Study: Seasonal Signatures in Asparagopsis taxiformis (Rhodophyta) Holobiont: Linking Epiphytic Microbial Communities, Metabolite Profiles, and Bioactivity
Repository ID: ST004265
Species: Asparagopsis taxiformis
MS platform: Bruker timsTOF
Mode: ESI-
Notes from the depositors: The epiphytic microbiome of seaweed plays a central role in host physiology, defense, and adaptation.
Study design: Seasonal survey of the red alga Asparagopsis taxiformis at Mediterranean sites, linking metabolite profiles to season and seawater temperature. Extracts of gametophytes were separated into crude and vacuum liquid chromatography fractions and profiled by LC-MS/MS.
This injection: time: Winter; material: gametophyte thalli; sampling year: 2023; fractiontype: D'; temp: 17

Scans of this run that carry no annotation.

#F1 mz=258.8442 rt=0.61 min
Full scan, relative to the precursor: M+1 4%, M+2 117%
x=258.844 y=100.00
x=118.916 y=84.28

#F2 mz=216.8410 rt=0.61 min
x=172.843 y=100.00
x=174.841 y=9.80

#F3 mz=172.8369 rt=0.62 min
x=172.844 y=100.00

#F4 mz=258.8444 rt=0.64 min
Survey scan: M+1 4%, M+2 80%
x=258.843 y=100.00
x=120.911 y=42.85

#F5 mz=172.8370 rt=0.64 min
x=128.891 y=100.00

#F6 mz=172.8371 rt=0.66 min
x=172.842 y=100.00

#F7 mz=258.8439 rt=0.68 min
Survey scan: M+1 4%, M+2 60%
x=258.846 y=100.00
x=118.914 y=76.37

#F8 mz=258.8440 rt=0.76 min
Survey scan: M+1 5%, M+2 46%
x=118.915 y=100.00
x=258.841 y=82.67

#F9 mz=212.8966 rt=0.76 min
x=170.843 y=100.00

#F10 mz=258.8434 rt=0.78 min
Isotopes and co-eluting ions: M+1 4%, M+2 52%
x=258.844 y=100.00

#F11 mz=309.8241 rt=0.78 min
x=126.906 y=100.00
x=221.883 y=51.76

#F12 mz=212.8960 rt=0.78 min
x=170.845 y=100.00

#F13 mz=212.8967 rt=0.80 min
x=170.844 y=100.00

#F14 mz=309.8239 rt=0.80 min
x=126.906 y=100.00

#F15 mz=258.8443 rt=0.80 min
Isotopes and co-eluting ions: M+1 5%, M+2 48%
x=258.847 y=100.00
x=118.913 y=92.43

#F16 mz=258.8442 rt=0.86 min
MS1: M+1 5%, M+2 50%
x=118.914 y=100.00
x=258.846 y=57.81

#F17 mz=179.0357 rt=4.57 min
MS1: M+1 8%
x=151.039 y=100.00

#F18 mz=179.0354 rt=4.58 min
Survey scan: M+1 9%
x=120.022 y=100.00
x=179.038 y=83.54
x=136.014 y=48.10

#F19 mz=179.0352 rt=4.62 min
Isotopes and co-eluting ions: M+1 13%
x=120.022 y=100.00
x=179.037 y=54.10

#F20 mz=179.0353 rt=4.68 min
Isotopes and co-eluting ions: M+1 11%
x=120.022 y=100.00
x=136.016 y=51.71
x=179.033 y=51.71
x=151.042 y=51.03
x=119.013 y=27.59

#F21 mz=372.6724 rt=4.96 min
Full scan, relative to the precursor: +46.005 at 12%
x=160.844 y=100.00

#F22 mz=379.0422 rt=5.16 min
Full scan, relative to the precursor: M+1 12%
x=126.905 y=100.00

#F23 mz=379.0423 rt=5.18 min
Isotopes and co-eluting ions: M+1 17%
x=126.905 y=100.00
x=294.907 y=3.04

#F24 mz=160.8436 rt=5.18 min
x=160.842 y=100.00

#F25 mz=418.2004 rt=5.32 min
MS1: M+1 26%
x=252.089 y=100.00
x=190.100 y=77.34

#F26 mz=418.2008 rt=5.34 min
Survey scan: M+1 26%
x=418.202 y=100.00
x=190.101 y=72.46

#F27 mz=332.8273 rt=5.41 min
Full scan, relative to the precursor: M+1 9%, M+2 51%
x=294.905 y=100.00

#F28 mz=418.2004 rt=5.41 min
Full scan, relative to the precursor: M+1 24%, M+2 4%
x=190.098 y=100.00
x=418.202 y=83.98
x=163.089 y=47.61
x=201.114 y=24.00
x=118.040 y=22.40
x=122.072 y=21.59
x=252.089 y=18.01

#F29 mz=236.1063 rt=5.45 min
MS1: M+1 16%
x=177.092 y=100.00

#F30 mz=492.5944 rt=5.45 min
x=250.902 y=100.00
x=252.900 y=98.10

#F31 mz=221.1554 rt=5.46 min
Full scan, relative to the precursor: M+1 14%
x=221.157 y=100.00
x=220.149 y=29.93

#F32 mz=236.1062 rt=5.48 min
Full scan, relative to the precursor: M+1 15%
x=192.114 y=100.00

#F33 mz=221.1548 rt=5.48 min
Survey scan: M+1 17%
x=221.156 y=100.00

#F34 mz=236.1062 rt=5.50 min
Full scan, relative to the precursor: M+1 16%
x=177.091 y=100.00

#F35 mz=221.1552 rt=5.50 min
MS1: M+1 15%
x=221.154 y=100.00
x=182.924 y=67.97

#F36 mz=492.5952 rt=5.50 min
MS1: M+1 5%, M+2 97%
x=250.901 y=100.00
x=252.900 y=96.73

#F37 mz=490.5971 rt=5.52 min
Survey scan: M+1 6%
x=252.898 y=100.00
x=126.905 y=98.49
x=183.062 y=66.65

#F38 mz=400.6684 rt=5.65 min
x=294.904 y=100.00

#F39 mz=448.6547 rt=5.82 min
x=126.905 y=100.00
x=160.841 y=6.04

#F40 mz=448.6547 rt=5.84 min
x=126.905 y=100.00

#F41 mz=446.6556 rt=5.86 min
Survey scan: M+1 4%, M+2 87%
x=126.905 y=100.00

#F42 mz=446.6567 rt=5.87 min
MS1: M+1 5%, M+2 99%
x=126.905 y=100.00

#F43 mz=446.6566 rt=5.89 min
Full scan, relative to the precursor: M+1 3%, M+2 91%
x=126.905 y=100.00

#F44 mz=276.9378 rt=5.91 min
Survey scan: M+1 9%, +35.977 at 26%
x=126.905 y=100.00
x=276.937 y=14.98

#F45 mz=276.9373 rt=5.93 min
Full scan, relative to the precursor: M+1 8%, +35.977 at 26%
x=126.906 y=100.00
x=276.938 y=20.08
x=217.926 y=7.21

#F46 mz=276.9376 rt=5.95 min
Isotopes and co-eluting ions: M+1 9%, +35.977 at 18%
x=126.905 y=100.00
x=276.939 y=20.25

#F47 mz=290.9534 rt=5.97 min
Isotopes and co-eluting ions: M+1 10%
x=126.906 y=100.00

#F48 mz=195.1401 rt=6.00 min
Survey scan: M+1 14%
x=195.141 y=100.00

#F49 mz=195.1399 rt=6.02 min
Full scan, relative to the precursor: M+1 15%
x=195.140 y=100.00
x=176.897 y=62.65

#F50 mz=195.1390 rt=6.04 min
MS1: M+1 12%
x=195.140 y=100.00

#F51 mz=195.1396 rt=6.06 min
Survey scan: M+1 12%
x=195.142 y=100.00

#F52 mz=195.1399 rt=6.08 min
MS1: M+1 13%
x=195.144 y=100.00
x=195.139 y=85.40

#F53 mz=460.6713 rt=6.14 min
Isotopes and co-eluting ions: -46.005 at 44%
x=400.870 y=100.00

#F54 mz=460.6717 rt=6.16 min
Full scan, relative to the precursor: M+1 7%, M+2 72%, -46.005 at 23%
x=399.158 y=100.00
x=126.905 y=70.17

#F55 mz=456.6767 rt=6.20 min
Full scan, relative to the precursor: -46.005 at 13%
x=400.870 y=100.00
x=294.905 y=90.72

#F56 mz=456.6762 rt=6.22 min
x=350.879 y=100.00

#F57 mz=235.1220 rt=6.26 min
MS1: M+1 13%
x=177.094 y=100.00
x=218.096 y=37.72
x=235.122 y=30.54
x=126.906 y=23.95

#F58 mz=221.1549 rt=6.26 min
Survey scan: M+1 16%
x=205.121 y=100.00

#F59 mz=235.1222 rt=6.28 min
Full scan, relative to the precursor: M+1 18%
x=207.137 y=100.00
x=235.123 y=98.63
x=177.092 y=89.06
x=220.096 y=73.97

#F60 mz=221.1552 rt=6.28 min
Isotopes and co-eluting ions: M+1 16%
x=221.154 y=100.00
x=220.144 y=35.47
